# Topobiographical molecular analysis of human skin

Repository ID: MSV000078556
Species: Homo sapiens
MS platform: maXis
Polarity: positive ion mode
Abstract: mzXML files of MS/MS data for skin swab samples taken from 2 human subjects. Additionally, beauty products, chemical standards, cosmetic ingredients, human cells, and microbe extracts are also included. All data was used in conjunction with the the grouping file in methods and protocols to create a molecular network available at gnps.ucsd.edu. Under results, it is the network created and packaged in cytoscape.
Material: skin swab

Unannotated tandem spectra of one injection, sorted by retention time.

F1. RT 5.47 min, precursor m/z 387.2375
125.098	5
131.045	6
135.081	18
145.064	7
147.080	7
167.089	6
173.096	20
174.100	7
175.111	7
191.106	100
201.146	8
213.086	8
227.129	7
237.148	30
238.151	11
245.134	6
261.188	6
282.277	5
305.110	13
307.105	7
323.122	5
341.129	17
342.132	6
359.139	8
370.210	8
371.183	35
372.188	6
377.150	7

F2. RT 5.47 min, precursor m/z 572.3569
97.109	10
120.957	22
127.075	8
133.083	10
154.128	9
189.086	8
190.099	9
199.130	9
199.202	8
224.095	9
229.150	16
236.170	8
243.147	9
264.769	8
289.144	100
289.182	9
290.149	13
291.141	8
339.100	12
358.168	9
369.254	8
381.235	8
390.915	11
441.232	8
471.295	11
519.327	9
539.322	17
572.357	9

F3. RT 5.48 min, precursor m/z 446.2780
91.053	5
103.073	5
107.050	19
115.966	5
121.067	5
125.097	5
129.070	5
131.050	5
135.080	31
141.092	5
141.960	5
153.000	5
153.088	5
158.963	10
161.093	6
168.992	5
173.097	8
174.099	8
187.109	5
191.105	100
192.109	20
232.130	5
237.148	95
238.150	16
238.919	7
362.108	5
368.120	5
398.128	6

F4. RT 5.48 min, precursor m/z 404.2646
107.049	19
113.962	16
119.056	10
121.060	8
125.097	10
129.073	9
133.069	8
135.080	28
136.084	9
139.048	8
144.091	8
159.079	8
161.094	9
173.096	8
174.102	10
175.150	8
191.107	100
192.112	17
237.148	97
238.150	27
241.117	8
260.138	8
285.143	9
323.170	9
341.129	19
369.199	10
375.115	10
400.160	8

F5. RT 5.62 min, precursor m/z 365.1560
133.109	5
134.989	6
136.075	5
151.112	6
161.132	5
199.170	7
238.219	5
253.090	7
268.168	6
271.168	7
293.203	6
323.126	4
343.128	5
363.157	100

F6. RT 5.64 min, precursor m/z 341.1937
105.033	5
105.069	6
106.074	4
107.050	11
117.068	4
119.087	4
133.064	24
134.067	8
135.080	30
137.139	4
143.078	5
145.064	7
151.107	4
159.082	4
161.095	8
163.024	4
163.075	25
170.070	4
173.096	25
173.136	4
174.097	5
191.106	100
192.112	13
240.232	14
305.159	5
323.163	5
325.140	30
326.147	13

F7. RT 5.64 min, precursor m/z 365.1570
113.062	2
135.077	2
156.097	2
165.129	2
205.156	2
341.130	2
363.157	100
363.213	3
363.249	3

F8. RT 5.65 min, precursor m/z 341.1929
105.033	6
105.069	10
106.072	8
107.048	8
128.062	5
133.063	20
134.064	5
135.080	9
136.084	7
145.104	6
161.093	8
163.075	42
164.076	12
168.087	6
173.095	10
174.100	6
179.082	5
185.027	5
191.106	100
192.112	14
205.195	8
209.156	5
240.231	13
294.147	5
297.134	6
304.234	9
325.144	41
339.251	26

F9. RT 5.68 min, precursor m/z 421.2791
117.092	40
118.071	40
127.073	40
173.152	100
204.078	40
231.196	44
263.094	42
264.075	48
278.220	40
301.897	38
320.295	84
337.024	52
359.264	48
362.732	38
382.156	38
385.249	46
403.316	40
418.233	42
419.114	36
419.246	46
419.294	26

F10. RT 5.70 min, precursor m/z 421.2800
115.108	39
155.073	43
158.901	48
173.154	100
174.158	59
189.152	52
237.164	45
295.198	59
321.296	75
327.223	43
337.115	36
405.103	45
407.251	45
419.140	43

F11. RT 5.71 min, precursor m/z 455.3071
135.075	26
145.105	24
181.070	24
189.091	15
190.094	26
217.068	27
223.096	23
252.139	49
259.164	25
261.043	26
266.111	100
267.112	43
296.202	19
325.173	26
327.256	22
400.996	23
415.254	23
416.778	23
417.237	24
428.278	26
431.238	25
453.255	25
453.326	39

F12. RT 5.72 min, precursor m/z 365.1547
135.104	93
149.129	89
193.056	93
205.159	81
243.101	100
257.985	81
281.039	93
329.233	78
359.230	70
363.176	67
363.249	48

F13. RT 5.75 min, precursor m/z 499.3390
91.053	50
118.078	46
129.066	46
133.083	42
143.109	48
145.061	52
165.090	40
182.115	42
189.054	44
231.044	42
233.073	42
244.163	52
252.134	48
253.132	44
265.165	54
292.910	42
296.107	42
315.191	48
329.222	44
337.117	58
345.209	75
445.331	42
461.282	42
462.994	44
466.319	44
479.330	100
497.249	52
497.357	63

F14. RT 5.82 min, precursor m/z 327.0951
103.074	34
105.033	40
109.062	34
125.135	40
127.050	41
135.040	40
139.074	29
139.144	34
140.119	38
141.071	34
152.062	100
153.074	38
163.076	36
168.058	53
187.031	34
215.016	34
217.194	33
227.090	33
255.179	33
271.204	34
282.280	33
285.279	93
286.277	66
303.284	66
304.917	34
307.205	34
309.072	40
325.237	36

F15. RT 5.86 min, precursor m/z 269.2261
111.080	9
127.113	9
137.130	8
141.090	7
141.127	6
146.081	8
149.134	7
151.112	8
161.137	8
166.940	7
171.145	8
183.136	15
194.128	8
205.193	12
223.205	100
224.211	10
227.144	7
235.136	5
235.205	12
247.051	7
250.148	8
267.149	7

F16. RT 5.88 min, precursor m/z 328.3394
107.085	5
117.097	5
149.053	9
158.165	6
168.113	5
202.131	6
211.148	6
219.208	5
240.241	4
263.892	3
271.905	6
280.303	15
282.283	6
283.173	5
285.280	14
286.290	6
288.916	5
292.297	8
293.244	5
293.302	5
294.317	5
304.191	5
304.288	6
310.309	100
310.356	5
311.221	3
311.313	15
311.355	5

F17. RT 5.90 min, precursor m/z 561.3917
96.091	48
117.091	64
133.084	86
134.085	64
147.102	52
177.112	86
196.785	69
258.181	60
265.168	52
293.234	52
303.211	52
317.266	52
321.733	57
325.708	60
341.231	50
345.782	55
379.433	71
394.245	57
406.248	50
451.072	50
461.280	52
529.368	55
530.604	57
546.875	55
550.873	100
551.384	60
553.855	71
553.937	57

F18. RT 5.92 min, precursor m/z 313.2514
105.036	36
106.087	38
121.102	34
149.058	100
150.061	26
169.020	28
179.141	38
183.177	28
241.140	26
255.232	30
268.263	28
277.213	26
281.039	27
289.187	27
293.219	26
310.977	26

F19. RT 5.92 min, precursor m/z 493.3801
97.101	9
133.086	21
161.120	9
210.124	12
227.148	10
227.200	20
243.148	10
244.169	10
259.152	10
300.234	13
321.185	9
384.231	10
386.241	10
414.762	16
415.761	9
417.237	9
424.166	11
477.328	11
481.019	9
484.840	100
485.345	57
485.839	32
487.318	30
488.328	14
490.345	33
491.249	11
491.339	13
491.395	9

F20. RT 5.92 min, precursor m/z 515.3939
117.091	40
133.084	22
177.112	31
185.186	21
208.140	24
223.085	20
227.200	51
228.208	26
229.217	26
253.125	24
268.164	36
273.245	28
343.740	21
378.211	20
388.134	19
436.770	19
442.307	21
484.837	25
495.353	78
496.357	25
498.847	21
506.854	100
507.355	28
507.851	64
509.337	92
509.828	33
512.381	36
513.362	25

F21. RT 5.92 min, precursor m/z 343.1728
105.033	44
163.076	100
164.079	13
240.228	5
341.205	4
341.233	2
341.355	2

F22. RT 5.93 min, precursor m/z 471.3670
133.086	23
134.090	10
144.072	8
177.116	9
227.199	8
233.073	6
265.169	8
304.691	6
322.744	6
347.088	5
384.739	5
392.751	11
395.723	9
397.239	5
438.748	6
443.294	7
454.325	8
454.815	5
457.300	7
462.827	100
463.328	50
463.831	13
464.333	7
465.303	32
465.806	22
468.356	7
469.290	10
469.372	9

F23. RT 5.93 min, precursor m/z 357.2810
105.033	24
163.076	100
337.285	2

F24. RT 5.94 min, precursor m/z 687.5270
117.089	22
131.067	22
133.085	72
161.114	34
163.084	16
175.095	16
177.112	100
178.118	17
185.190	32
204.038	16
221.139	41
222.138	25
224.161	23
227.200	75
229.217	91
265.164	60
273.241	88
275.157	16
281.112	16
283.178	15
309.190	20
317.271	15
361.292	22
511.373	15
547.329	30
644.444	16
671.460	49
672.478	18

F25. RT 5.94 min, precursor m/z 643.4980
117.090	27
133.086	100
141.163	21
161.116	17
175.095	24
177.113	65
178.112	16
185.188	15
221.138	42
227.201	84
228.202	13
229.218	46
230.222	25
265.163	25
266.165	12
273.242	61
274.241	18
285.990	11
309.189	16
361.296	11
365.140	31
467.357	25
492.369	16
503.312	18
555.422	12
627.429	48
628.430	16
633.458	17

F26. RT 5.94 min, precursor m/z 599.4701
117.090	23
131.072	13
133.086	47
141.160	24
161.115	13
177.112	99
185.192	10
205.142	12
219.121	8
221.137	42
227.201	100
228.205	19
229.216	70
230.220	11
247.148	8
265.164	31
273.242	52
309.193	31
317.266	20
371.229	8
415.253	13
439.776	9
459.280	23
511.386	14
583.408	42
584.403	18
585.416	12
589.441	10

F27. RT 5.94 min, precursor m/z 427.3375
133.082	5
182.115	4
185.184	6
229.214	3
230.217	4
254.143	4
273.235	4
285.187	3
287.155	3
322.310	100
323.314	44
324.315	5
340.209	6
342.216	3
346.736	3
351.209	5
351.700	5
369.186	4
393.704	3
411.271	4
418.801	20
419.295	12
419.804	8
421.282	22
421.777	6
422.290	4
424.331	4
425.374	48

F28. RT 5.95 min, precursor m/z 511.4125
133.084	56
141.162	11
166.006	10
177.113	22
185.189	26
191.151	10
199.127	11
221.139	21
226.991	9
227.201	100
228.207	14
229.217	26
265.160	13
273.242	30
274.247	18
327.208	12
346.232	10
364.244	9
365.140	9
371.229	30
372.231	10
423.322	9
454.812	9
467.359	13
477.105	10
495.349	9
496.352	11
509.312	10

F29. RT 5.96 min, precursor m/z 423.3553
95.086	6
98.060	6
99.055	6
108.074	6
110.071	5
111.113	6
122.086	7
131.106	7
133.087	23
141.162	8
160.134	7
166.983	5
177.113	11
185.188	11
227.192	7
229.215	17
239.149	5
265.019	5
273.241	7
283.178	17
289.216	6
322.309	100
323.314	30
330.197	6
340.210	8
355.213	6
366.151	6
379.316	9

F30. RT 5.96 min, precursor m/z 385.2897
110.055	17
128.085	17
133.090	17
138.089	62
139.087	18
140.095	20
144.987	16
146.107	20
149.039	17
155.106	17
177.113	24
185.197	21
192.147	18
196.013	18
196.093	100
197.101	11
247.054	17
267.169	16
305.279	19
325.288	18
355.340	17
366.166	17
382.269	16
383.183	19
383.315	21
383.370	20
